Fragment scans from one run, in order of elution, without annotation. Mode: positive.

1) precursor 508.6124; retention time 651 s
112.0500 / 132
129.9919 / 112
171.0583 / 95
184.1075 / 95
187.0023 / 98
226.8665 / 98
226.9503 / 107
256.2596 / 202
258.2780 / 134
270.3161 / 156
270.9755 / 98
284.3299 / 178
285.2903 / 102
301.1844 / 110
302.1624 / 98
306.8960 / 129
307.9001 / 93
315.2230 / 95
334.8147 / 120
340.2617 / 98
361.8001 / 122
372.1605 / 98
373.1477 / 112
375.2108 / 127
381.1834 / 95
438.2390 / 139
441.2970 / 1000
442.2994 / 224
443.3130 / 100
450.5207 / 100
492.5436 / 95
505.3382 / 115
505.4112 / 107
506.0869 / 95
506.5596 / 107

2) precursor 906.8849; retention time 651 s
56.0594 / 87
158.9621 / 97
226.9487 / 1000
227.0223 / 103
227.9580 / 160
265.9635 / 138
268.9615 / 81
283.2672 / 107
292.9536 / 83
300.7839 / 85
311.9390 / 93
337.8545 / 83
362.9253 / 325
363.8772 / 91
368.3890 / 95
425.8891 / 87
430.9160 / 312
431.9138 / 83
439.2645 / 97
442.3225 / 83
446.9126 / 101
456.2702 / 105
456.3161 / 81
485.3673 / 95
491.4049 / 91
494.5721 / 85
498.9003 / 93
566.8943 / 239
581.3317 / 87
609.7759 / 83
634.8839 / 229
702.8619 / 252
770.8553 / 97
772.3292 / 83
903.5583 / 260
904.5630 / 128

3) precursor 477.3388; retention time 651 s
127.1513 / 488
228.2683 / 451
240.8965 / 634
242.2866 / 683
256.2927 / 475
257.3163 / 719
270.9755 / 512
271.1262 / 463
271.2179 / 732
272.9345 / 488
293.1375 / 439
299.1435 / 549
305.9792 / 439
309.2112 / 451
337.1526 / 536
376.6653 / 488
413.2665 / 536
441.2643 / 500
441.3119 / 866
459.2843 / 768
469.7614 / 549
474.3291 / 658
474.4568 / 988
474.8115 / 512
475.0901 / 463
475.2233 / 439
475.2777 / 1000
475.3109 / 439
475.8143 / 622

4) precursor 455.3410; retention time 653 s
140.1447 / 485
154.1008 / 404
164.1371 / 424
175.0134 / 485
175.0924 / 414
184.8830 / 424
193.1225 / 535
198.2188 / 445
201.2066 / 404
210.1164 / 384
218.1055 / 384
228.2359 / 374
230.0759 / 424
251.0165 / 424
252.8805 / 1000
256.2653 / 465
260.7850 / 495
280.9014 / 364
301.0466 / 384
310.1601 / 384
315.1774 / 394
320.8581 / 434
327.2378 / 424
371.2172 / 384
372.1378 / 495
385.2252 / 404
409.3404 / 374
415.3284 / 424
418.8965 / 525
419.7522 / 505
452.3137 / 404
452.4826 / 949
453.2300 / 929
453.2744 / 839
453.4823 / 909
453.7748 / 485

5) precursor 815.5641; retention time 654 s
133.9834 / 380
158.9639 / 454
173.0787 / 389
199.0854 / 398
207.1073 / 380
209.0419 / 370
215.0484 / 343
216.9212 / 352
226.9502 / 1000
227.9559 / 380
239.9804 / 352
265.9673 / 454
276.1031 / 407
294.9462 / 407
337.1347 / 472
351.2395 / 546
386.8477 / 370
400.2726 / 463
402.8405 / 352
439.5068 / 343
441.2996 / 565
453.8851 / 352
458.2918 / 407
524.8258 / 352
566.8835 / 657
594.7851 / 463
612.9697 / 389
634.8729 / 361
660.7821 / 380
670.4590 / 370
725.8427 / 361
729.4872 / 398
747.8799 / 389
811.5586 / 500
813.5336 / 407
813.7083 / 370

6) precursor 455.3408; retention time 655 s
160.0840 / 248
173.0766 / 267
189.0193 / 230
226.9468 / 528
228.9611 / 261
230.2486 / 317
231.0948 / 261
249.9087 / 298
252.8774 / 286
271.1173 / 255
275.1669 / 242
303.1086 / 267
320.8657 / 385
323.1194 / 236
329.1695 / 255
349.2035 / 323
371.1721 / 279
386.1759 / 255
388.8551 / 248
389.1987 / 230
393.2149 / 236
399.2632 / 273
413.2963 / 242
414.2591 / 230
419.7492 / 298
427.2859 / 348
452.4887 / 1000
452.7763 / 366
453.2201 / 459
453.2914 / 752
453.3677 / 273
453.4806 / 571
453.7960 / 248

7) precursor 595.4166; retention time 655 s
134.9967 / 336
170.0922 / 378
184.8894 / 538
197.2065 / 287
200.9687 / 343
226.9491 / 1000
227.2571 / 336
227.9445 / 273
238.9310 / 294
252.8762 / 329
253.8784 / 301
254.2843 / 266
271.1534 / 287
309.3449 / 384
311.3254 / 357
320.8721 / 322
342.2552 / 406
389.8485 / 273
390.8746 / 357
406.7168 / 273
456.2932 / 315
456.8459 / 461
487.3790 / 455
488.6846 / 343
494.5569 / 273
509.2714 / 308
509.3753 / 280
511.8303 / 301
525.2881 / 713
526.2989 / 482
547.2759 / 301
560.5242 / 378
568.8177 / 392
592.3768 / 469
593.3636 / 357
593.4868 / 273

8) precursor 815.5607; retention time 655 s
150.1328 / 401
151.1268 / 284
158.9618 / 395
159.9682 / 241
226.9524 / 1000
253.8815 / 352
265.9621 / 525
268.9690 / 247
270.9734 / 346
272.1537 / 340
275.1095 / 340
282.8866 / 272
348.2560 / 265
353.0851 / 327
379.9206 / 272
386.2267 / 272
398.2181 / 302
406.9536 / 302
430.9070 / 407
455.2948 / 272
455.3333 / 265
487.8711 / 315
524.8251 / 401
541.3107 / 346
606.8091 / 253
607.8340 / 333
609.8962 / 278
615.8123 / 265
630.8050 / 296
638.7008 / 302
686.8463 / 241
687.3574 / 247
755.6891 / 247
778.1938 / 315
783.1642 / 259
785.5549 / 321

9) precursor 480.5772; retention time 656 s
149.0185 / 80
165.0185 / 74
184.8896 / 58
196.9946 / 60
226.9505 / 71
237.2183 / 56
270.9757 / 66
271.9901 / 60
282.9139 / 56
304.9758 / 88
319.6848 / 92
323.1808 / 119
341.2039 / 67
344.2282 / 69
345.9081 / 58
411.2320 / 83
419.1265 / 78
419.2406 / 60
434.3264 / 67
441.2964 / 1000
442.3036 / 277
443.3059 / 103
447.4327 / 72
462.4181 / 66
477.3049 / 96
477.3417 / 69
478.3138 / 238

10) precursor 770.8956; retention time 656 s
129.9904 / 86
158.9631 / 258
226.9519 / 1000
229.9653 / 66
244.9638 / 78
252.8684 / 69
265.9642 / 75
288.9298 / 59
320.8528 / 83
327.3437 / 58
353.2241 / 67
359.8706 / 72
362.9251 / 233
397.1990 / 62
430.9183 / 316
439.1460 / 66
441.2940 / 58
461.9133 / 69
471.9272 / 69
498.9020 / 214
499.9133 / 59
552.3627 / 67
564.9528 / 70
566.8873 / 156
596.9833 / 59
623.8289 / 73
632.3864 / 58
634.8688 / 191
635.8625 / 67
699.8203 / 62
701.3871 / 61
753.4714 / 70
754.6844 / 66
767.5183 / 69
768.6384 / 59
769.1957 / 72

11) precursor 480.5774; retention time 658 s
141.1652 / 86
164.9192 / 76
166.1327 / 81
209.0361 / 69
225.9252 / 71
226.2423 / 71
228.2701 / 136
242.2778 / 62
256.2989 / 79
262.8216 / 64
335.2690 / 76
344.2327 / 67
346.0071 / 67
393.2126 / 69
411.1690 / 62
413.2779 / 66
423.2275 / 66
434.3441 / 62
441.2970 / 1000
441.3648 / 66
442.3031 / 320
446.2855 / 76
451.3314 / 71
459.3137 / 98
477.2988 / 67
477.5491 / 50
478.3086 / 69

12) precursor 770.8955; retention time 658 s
129.9862 / 91
158.9647 / 134
159.9639 / 72
194.1373 / 72
197.9794 / 80
226.9502 / 1000
227.9528 / 79
231.1684 / 89
242.9290 / 73
265.9673 / 136
272.9860 / 72
294.9404 / 192
296.9988 / 96
320.8571 / 68
340.2020 / 80
351.2345 / 82
362.9258 / 119
363.9239 / 72
412.9099 / 77
427.8659 / 150
430.9150 / 157
441.2888 / 79
472.8366 / 89
498.9016 / 178
499.8968 / 70
499.9635 / 79
501.2947 / 70
566.8915 / 312
634.8760 / 176
635.8851 / 136
636.8617 / 92
637.8188 / 70
683.4481 / 86
701.4074 / 79
702.8655 / 155
769.0045 / 80

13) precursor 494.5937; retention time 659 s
108.0786 / 56
133.0854 / 95
158.9616 / 133
189.0231 / 75
224.9246 / 56
226.9522 / 419
242.2835 / 83
288.9241 / 56
294.9358 / 53
330.0541 / 62
343.0859 / 79
350.8173 / 53
358.9100 / 51
362.9271 / 155
395.2280 / 53
411.8476 / 54
427.2885 / 83
429.3123 / 54
435.1536 / 54
438.4973 / 59
449.9970 / 66
450.9980 / 53
451.7995 / 53
453.7859 / 90
454.3374 / 53
455.3107 / 1000
456.3171 / 443
457.3078 / 70
476.2788 / 53
487.8122 / 55
488.8764 / 55
491.3026 / 55
492.2214 / 51
492.2938 / 111
492.5531 / 90
492.7828 / 61

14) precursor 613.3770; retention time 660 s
158.9603 / 358
206.9888 / 396
226.9512 / 236
227.2013 / 444
230.9176 / 453
232.0923 / 396
256.9644 / 509
265.9668 / 368
268.9835 / 481
283.2664 / 651
284.8158 / 528
285.0140 / 358
325.0591 / 406
378.8228 / 340
379.1366 / 358
406.9558 / 462
430.9236 / 415
442.8749 / 613
474.9190 / 349
475.1374 / 509
491.2286 / 472
511.2165 / 330
545.3813 / 415
557.4786 / 377
565.3380 / 387
570.4640 / 283
609.4278 / 387
610.3721 / 642
611.3812 / 264
611.4266 / 1000
611.6354 / 349

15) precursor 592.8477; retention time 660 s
157.0793 / 500
158.9600 / 381
173.0783 / 1000
177.1298 / 322
178.9911 / 347
209.0407 / 407
226.9535 / 644
231.9347 / 313
252.8774 / 305
254.2476 / 365
257.2612 / 297
265.9571 / 322
271.8991 / 339
320.8663 / 534
346.7963 / 424
362.9322 / 339
374.8866 / 331
409.1505 / 297
415.2466 / 297
445.1475 / 398
455.3140 / 788
456.3148 / 347
456.8385 / 678
518.3588 / 424
524.8306 / 466
525.2878 / 831
538.5994 / 458
548.5551 / 390
558.3528 / 322
574.4059 / 373
589.3948 / 220
590.4361 / 449
590.5270 / 313
591.3094 / 373

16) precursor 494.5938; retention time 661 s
108.0785 / 57
156.1316 / 52
158.9624 / 86
172.1232 / 86
181.1564 / 55
221.1385 / 79
225.8804 / 64
226.9499 / 370
227.1892 / 55
243.2856 / 52
261.1051 / 53
269.2967 / 49
270.3123 / 108
294.9344 / 61
322.2381 / 70
355.9979 / 60
362.9272 / 123
363.0229 / 51
391.9472 / 56
410.2013 / 68
418.7367 / 57
422.2171 / 53
427.2842 / 93
428.2819 / 52
428.8668 / 67
437.4891 / 59
443.9933 / 55
447.3876 / 63
451.7966 / 57
455.3146 / 1000
456.3213 / 355
457.3032 / 82
477.4757 / 66
491.3098 / 116
492.3005 / 78
492.5439 / 153

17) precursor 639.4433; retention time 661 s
126.0620 / 356
129.9862 / 339
158.9631 / 661
167.9948 / 390
197.9739 / 381
199.0953 / 407
226.9485 / 1000
243.1087 / 398
255.2320 / 339
265.9597 / 551
283.2629 / 526
284.2697 / 458
290.1292 / 415
294.9396 / 373
307.9131 / 407
311.2953 / 644
333.7079 / 432
348.9895 / 339
362.9243 / 339
368.1515 / 398
392.8774 / 331
415.1855 / 381
455.3012 / 492
469.2048 / 347
471.2544 / 364
487.3198 / 331
488.7660 / 390
503.3865 / 356
534.3496 / 364
562.2570 / 347
569.3188 / 568
572.2865 / 449
603.2487 / 347
606.4002 / 373
637.4330 / 466
637.4894 / 339

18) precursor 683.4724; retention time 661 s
128.0785 / 625
129.9875 / 639
150.1277 / 570
183.1006 / 542
188.9737 / 556
190.8988 / 570
203.0596 / 681
225.0378 / 625
226.9489 / 1000
259.1090 / 528
265.9644 / 681
267.1491 / 583
269.2151 / 514
275.1437 / 583
276.0489 / 486
293.1944 / 500
303.1862 / 528
341.2783 / 514
359.1058 / 597
419.2254 / 500
456.3208 / 556
469.9076 / 542
498.8831 / 500
509.2833 / 583
531.7631 / 611
549.7531 / 500
566.8763 / 570
568.9010 / 514
597.3107 / 625
604.3098 / 639
615.4448 / 695
637.6180 / 528
662.4554 / 514
679.4590 / 500
681.4205 / 528
681.4937 / 667

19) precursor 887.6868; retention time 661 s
158.9693 / 58
159.9714 / 48
174.9542 / 40
187.9929 / 52
209.0406 / 49
218.9131 / 44
226.9503 / 253
285.9417 / 47
327.2186 / 46
330.1804 / 47
333.1992 / 40
347.1667 / 42
362.9238 / 39
364.9438 / 39
378.8767 / 47
379.9155 / 50
415.0193 / 40
430.9046 / 57
441.2939 / 44
453.2843 / 46
455.3121 / 1000
455.6622 / 55
456.3145 / 362
458.3420 / 42
467.2887 / 42
494.5680 / 39
529.8331 / 43
531.1576 / 41
562.7856 / 41
679.8740 / 48
702.9050 / 40
772.2693 / 49
844.7986 / 41
885.5245 / 62
885.5673 / 48
885.7448 / 46

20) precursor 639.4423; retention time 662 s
133.0875 / 598
158.9652 / 725
165.0087 / 422
171.0649 / 490
226.9520 / 784
232.9750 / 412
235.1056 / 520
243.9004 / 510
255.2350 / 480
263.0894 / 470
265.9549 / 402
283.2619 / 549
298.9842 / 402
311.3022 / 392
336.9249 / 412
339.2118 / 402
362.9384 / 412
371.0817 / 441
404.9081 / 422
430.9060 / 794
439.1637 / 402
441.3222 / 470
455.8701 / 422
505.0037 / 461
522.6208 / 451
536.2554 / 461
553.3079 / 392
554.3018 / 804
569.3105 / 500
570.3259 / 1000
583.8723 / 412
607.8414 / 549
636.4224 / 578
637.3441 / 775
637.3807 / 667
637.4821 / 431

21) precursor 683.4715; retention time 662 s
90.9935 / 248
134.9973 / 281
158.9655 / 810
163.1277 / 314
172.9595 / 274
177.1137 / 255
209.0405 / 242
226.9512 / 1000
243.9408 / 294
256.1068 / 235
265.1331 / 235
265.9618 / 373
296.9987 / 314
330.0971 / 281
355.3673 / 320
363.9218 / 320
382.1371 / 242
384.9077 / 268
419.2337 / 248
430.9212 / 287
439.2042 / 314
455.3180 / 255
464.8914 / 248
522.6072 / 281
547.0967 / 301
550.4249 / 268
568.5259 / 248
572.9088 / 248
578.9113 / 301
597.3251 / 242
608.9065 / 287
613.3418 / 268
676.2829 / 261
680.4673 / 320
681.4088 / 568
681.4610 / 268

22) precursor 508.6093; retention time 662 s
126.0240 / 138
127.1479 / 175
142.0555 / 135
142.1290 / 149
155.0667 / 138
158.9612 / 145
171.0596 / 186
213.1835 / 145
216.9214 / 138
254.1361 / 218
256.3138 / 153
265.9827 / 247
268.3093 / 164
269.2933 / 156
281.0935 / 138
304.9731 / 458
312.3317 / 145
328.9268 / 149
371.8717 / 182
375.1983 / 156
390.1881 / 204
415.7775 / 178
420.9382 / 222
421.2267 / 164
425.1865 / 171
428.2117 / 178
437.2309 / 135
438.2379 / 153
439.1379 / 153
441.2962 / 1000
442.2990 / 309
505.2810 / 135
506.2853 / 135
506.5722 / 360

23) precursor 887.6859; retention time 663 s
117.0921 / 63
158.9615 / 53
159.9714 / 57
226.9515 / 245
227.9545 / 54
228.9522 / 51
239.9635 / 62
242.9225 / 70
265.9594 / 59
281.1769 / 77
307.0895 / 65
308.8879 / 55
388.8554 / 58
400.9126 / 66
430.9106 / 121
447.9095 / 59
453.2801 / 75
454.4921 / 96
455.3109 / 1000
456.3133 / 447
457.3207 / 102
465.2133 / 54
466.2267 / 59
470.7878 / 53
498.9095 / 53
531.8685 / 58
564.7650 / 63
583.8818 / 58
707.8354 / 65
714.8301 / 63
719.8467 / 69
724.7437 / 59
782.2879 / 73
809.3094 / 61
816.5089 / 59
885.5430 / 112

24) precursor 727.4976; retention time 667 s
158.9677 / 241
167.0665 / 235
184.8809 / 213
217.1051 / 219
226.9477 / 1000
242.9743 / 241
244.9416 / 224
252.8729 / 235
292.1179 / 312
320.8692 / 503
361.1139 / 224
363.0374 / 284
385.0907 / 230
423.8906 / 295
440.5072 / 219
441.3011 / 230
455.3035 / 230
456.8413 / 224
477.9428 / 312
502.9801 / 230
524.8362 / 399
540.5958 / 235
583.8630 / 268
595.8820 / 224
618.7322 / 219
625.9997 / 224
641.3370 / 230
644.8995 / 241
660.8079 / 224
685.4368 / 513
686.4392 / 230
687.4343 / 219
695.4082 / 273
711.4781 / 301
724.9752 / 241
725.4317 / 219

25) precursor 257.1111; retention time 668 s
116.1113 / 627
161.1000 / 642
187.0547 / 522
190.0822 / 582
191.0330 / 806
203.1439 / 716
209.1865 / 582
214.1222 / 567
239.1498 / 582
255.1234 / 1000
255.1582 / 821
255.1864 / 672

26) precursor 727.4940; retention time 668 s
125.1289 / 374
149.1006 / 390
158.9655 / 358
170.0842 / 309
182.9033 / 406
216.9236 / 309
226.9478 / 951
235.1967 / 358
248.2071 / 358
265.9530 / 398
279.2844 / 317
295.8301 / 358
320.8598 / 804
325.0513 / 341
386.8426 / 333
393.0548 / 358
427.2654 / 350
430.9124 / 350
447.9014 / 415
456.8372 / 731
461.2950 / 317
474.9509 / 528
494.5728 / 382
522.0532 / 333
524.8348 / 447
524.8895 / 406
525.2816 / 341
586.7715 / 358
590.7935 / 350
592.8182 / 642
593.8057 / 325
652.9041 / 341
685.4368 / 1000
686.4399 / 325
725.3512 / 325
725.4257 / 723

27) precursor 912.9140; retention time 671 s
158.9618 / 121
226.9498 / 152
243.9469 / 81
265.9626 / 318
274.0391 / 83
298.9844 / 87
316.9700 / 89
361.7961 / 123
362.9253 / 87
401.9501 / 83
419.2712 / 98
430.9078 / 100
468.1162 / 94
475.2468 / 91
477.2835 / 79
479.1894 / 79
480.5509 / 225
480.8025 / 81
481.5489 / 94
490.8990 / 94
492.7568 / 89
494.5654 / 1000
495.5627 / 330
496.5816 / 148
506.0255 / 91
537.9193 / 89
558.9140 / 85
563.9164 / 83
573.8450 / 96
634.8829 / 83
702.4071 / 81
702.8607 / 83
775.8493 / 89
780.8123 / 102
847.6624 / 89
910.7068 / 106

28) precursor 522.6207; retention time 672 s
110.0184 / 186
141.1620 / 173
177.1104 / 186
184.8874 / 541
224.2470 / 186
226.9544 / 190
252.8779 / 585
254.2979 / 229
268.2933 / 190
270.2828 / 190
271.3346 / 312
279.1983 / 199
283.0584 / 177
320.8603 / 606
322.8885 / 212
329.1652 / 229
337.8573 / 182
341.1792 / 173
344.3880 / 190
380.7967 / 173
383.9562 / 225
388.8522 / 268
441.2938 / 260
442.3055 / 221
455.3111 / 1000
456.3161 / 286
456.8374 / 169
485.2935 / 221
487.2636 / 177
500.1738 / 199
503.1956 / 173
504.3176 / 221
519.5350 / 182
519.8202 / 255
520.3350 / 190
520.5833 / 844

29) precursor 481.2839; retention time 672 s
158.9606 / 103
170.0533 / 114
171.0018 / 96
171.0798 / 92
194.1034 / 99
199.1649 / 108
216.9151 / 78
226.9528 / 83
232.1219 / 105
249.9629 / 85
254.2756 / 96
256.2595 / 101
256.3046 / 99
267.1163 / 83
275.1633 / 92
290.7225 / 85
312.0730 / 117
368.2128 / 121
380.4202 / 103
391.2073 / 90
397.1768 / 121
411.7428 / 126
413.2623 / 168
415.1819 / 110
423.9203 / 123
439.3564 / 94
441.2959 / 1000
442.3043 / 276
445.7568 / 81
478.2356 / 85
479.1716 / 90
479.2064 / 94
479.2624 / 117
479.4932 / 81

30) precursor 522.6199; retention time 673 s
94.0608 / 250
122.0960 / 362
140.0672 / 269
158.9631 / 300
165.0949 / 362
176.9780 / 250
183.1134 / 269
218.9214 / 256
240.2746 / 362
252.8794 / 256
269.8780 / 331
270.3138 / 531
270.8824 / 312
271.3232 / 344
306.2706 / 294
320.8585 / 475
321.0960 / 338
321.8601 / 275
326.6825 / 294
347.8642 / 250
375.3568 / 281
388.8590 / 400
425.8235 / 325
441.3101 / 331
455.3104 / 1000
456.8329 / 256
457.3224 / 325
476.3662 / 250
485.7838 / 325
503.3050 / 675
504.3166 / 312
505.3091 / 256
519.1572 / 250
520.3123 / 250
520.5811 / 550
520.9468 / 281

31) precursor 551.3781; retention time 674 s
111.0413 / 454
112.0375 / 354
122.0960 / 431
173.0112 / 377
174.0519 / 354
183.1054 / 554
199.0919 / 292
209.0371 / 346
210.1145 / 338
215.0902 / 300
226.2479 / 285
226.9535 / 338
253.0618 / 315
269.8747 / 415
282.3224 / 285
283.2593 / 385
304.1466 / 408
307.1035 / 300
355.2813 / 292
382.8497 / 285
425.2078 / 285
464.5236 / 308
481.2596 / 839
482.2838 / 431
483.2704 / 338
494.2859 / 292
497.2767 / 885
498.2756 / 1000
499.2798 / 454
504.2407 / 300
516.2098 / 292
531.1222 / 315
548.3278 / 285
548.3713 / 408
548.6074 / 315
549.3109 / 677

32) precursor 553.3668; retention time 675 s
216.9241 / 31
226.9504 / 36
442.2074 / 36
497.2801 / 1000
498.2821 / 391
499.2855 / 54
550.6210 / 97
551.3557 / 281
551.6267 / 79
551.8298 / 35
553.3596 / 42

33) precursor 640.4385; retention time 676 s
108.0797 / 796
109.0854 / 568
129.9862 / 659
133.0639 / 500
133.9882 / 545
158.9654 / 477
171.0617 / 443
187.0605 / 580
187.0904 / 614
200.9522 / 421
225.2017 / 557
227.9482 / 591
243.9375 / 421
265.9609 / 1000
301.2318 / 500
306.9049 / 500
309.2869 / 432
311.2943 / 512
316.3289 / 625
411.1577 / 409
427.8957 / 648
430.9209 / 500
437.1780 / 432
438.2687 / 455
439.1773 / 500
439.2232 / 409
440.9449 / 477
469.3180 / 477
481.2562 / 466
492.5711 / 455
515.9525 / 421
559.5585 / 432
569.3104 / 796
591.3315 / 557
601.5073 / 421
637.4327 / 762

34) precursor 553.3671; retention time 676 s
129.9876 / 73
136.1039 / 57
158.9583 / 70
169.0919 / 92
170.0896 / 58
226.9554 / 60
228.1373 / 68
268.1286 / 60
295.9365 / 57
325.1556 / 57
349.2497 / 73
352.8951 / 61
353.8050 / 60
362.9282 / 61
381.1811 / 60
386.1639 / 66
391.1363 / 60
441.2206 / 139
466.2576 / 66
497.2814 / 1000
498.2808 / 398
499.2866 / 60
500.3027 / 110
508.7725 / 58
510.5199 / 63
511.3745 / 68
523.5477 / 61
530.6177 / 71
535.4368 / 61
550.6260 / 201
551.2646 / 58
551.3538 / 948
551.4501 / 71
551.6332 / 193
551.8271 / 149
553.3598 / 159

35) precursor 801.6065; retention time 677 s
108.0817 / 162
158.9613 / 264
226.9523 / 1000
229.2055 / 137
253.8854 / 158
265.9584 / 201
271.0920 / 197
287.1371 / 158
294.9412 / 274
311.9344 / 155
322.9563 / 137
334.2787 / 144
356.9898 / 144
357.1778 / 144
357.2041 / 144
362.9247 / 306
379.8613 / 165
420.8888 / 155
430.9124 / 362
432.9193 / 173
434.9379 / 180
441.2978 / 250
442.3141 / 173
488.8741 / 173
494.5600 / 215
495.8392 / 158
498.9103 / 215
508.9475 / 151
549.5070 / 148
592.8271 / 151
599.2932 / 144
662.8569 / 183
733.4235 / 187
799.4780 / 521
799.5404 / 331
799.6729 / 183

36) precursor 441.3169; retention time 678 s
129.9830 / 46
142.0594 / 46
184.8920 / 55
199.0945 / 59
234.2152 / 49
301.1416 / 67
351.2046 / 59
352.2010 / 54
371.1623 / 60
374.8748 / 46
385.2827 / 47
400.2517 / 46
435.2241 / 46
435.6642 / 54
438.2369 / 88
438.5007 / 1000
438.7014 / 63
439.1850 / 47
439.2423 / 122
439.2726 / 66
439.5078 / 671
439.6706 / 46

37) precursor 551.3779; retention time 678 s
122.0915 / 135
127.0370 / 122
129.9921 / 122
156.0735 / 122
158.9610 / 211
175.9496 / 125
199.0973 / 152
226.9511 / 228
254.2753 / 125
265.9610 / 135
282.3121 / 132
284.2915 / 119
319.1803 / 122
320.8676 / 145
347.9789 / 152
348.2202 / 135
351.0778 / 155
383.2155 / 142
425.2238 / 152
437.8641 / 149
464.5146 / 132
465.2397 / 129
465.5058 / 142
480.2607 / 122
481.2600 / 1000
497.2766 / 205
503.2467 / 178
516.8018 / 145
517.8383 / 162
524.2653 / 145
534.5483 / 145
536.9664 / 158
548.4112 / 158
548.9472 / 122
549.2903 / 135
549.3505 / 125

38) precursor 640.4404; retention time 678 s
108.0784 / 484
108.0941 / 417
122.0975 / 527
129.9875 / 594
169.0789 / 472
200.9519 / 472
216.0951 / 428
216.9263 / 417
222.1243 / 472
226.9470 / 1000
274.1375 / 495
283.2596 / 813
337.0127 / 594
341.0172 / 428
351.1971 / 495
365.9442 / 516
377.0933 / 450
380.1482 / 439
400.9567 / 450
401.9335 / 560
455.3016 / 428
469.3432 / 527
474.8080 / 549
494.5775 / 582
519.2112 / 495
569.3199 / 484
570.3113 / 439
574.3446 / 505
607.8724 / 417
633.7664 / 681
636.5898 / 439
637.1974 / 461
638.3382 / 571
638.4269 / 472
638.5594 / 890
638.7052 / 516

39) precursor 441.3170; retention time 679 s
119.0308 / 84
178.9931 / 58
231.0926 / 66
245.1543 / 76
285.3129 / 86
299.1531 / 65
315.1623 / 81
391.1959 / 70
399.2602 / 88
431.9227 / 58
432.9903 / 65
435.2457 / 70
438.2406 / 159
438.5020 / 801
439.5055 / 1000

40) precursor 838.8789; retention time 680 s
159.9668 / 74
189.1565 / 66
197.9678 / 76
200.9467 / 68
226.9532 / 1000
267.9596 / 93
295.1946 / 125
295.9814 / 84
297.0951 / 88
325.0557 / 79
336.9198 / 66
346.7743 / 78
362.9286 / 135
378.0568 / 73
401.9303 / 112
430.9119 / 299
432.9282 / 79
455.3279 / 64
457.3300 / 90
461.0269 / 76
469.9177 / 69
494.5723 / 69
498.9020 / 162
500.9802 / 66
528.8735 / 68
532.8844 / 66
566.8898 / 307
567.9259 / 115
601.0490 / 79
634.8713 / 83
702.8718 / 182
770.8542 / 74
771.4933 / 177
823.6763 / 112
836.5873 / 90
837.1993 / 95

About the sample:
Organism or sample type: Cyanobacteria
Instrument: maXis
Preparation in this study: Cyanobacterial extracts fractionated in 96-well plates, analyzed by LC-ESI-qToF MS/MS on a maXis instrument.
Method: LC-ESI-qToF MS/MS, maXis
Title: Cyanobacteria
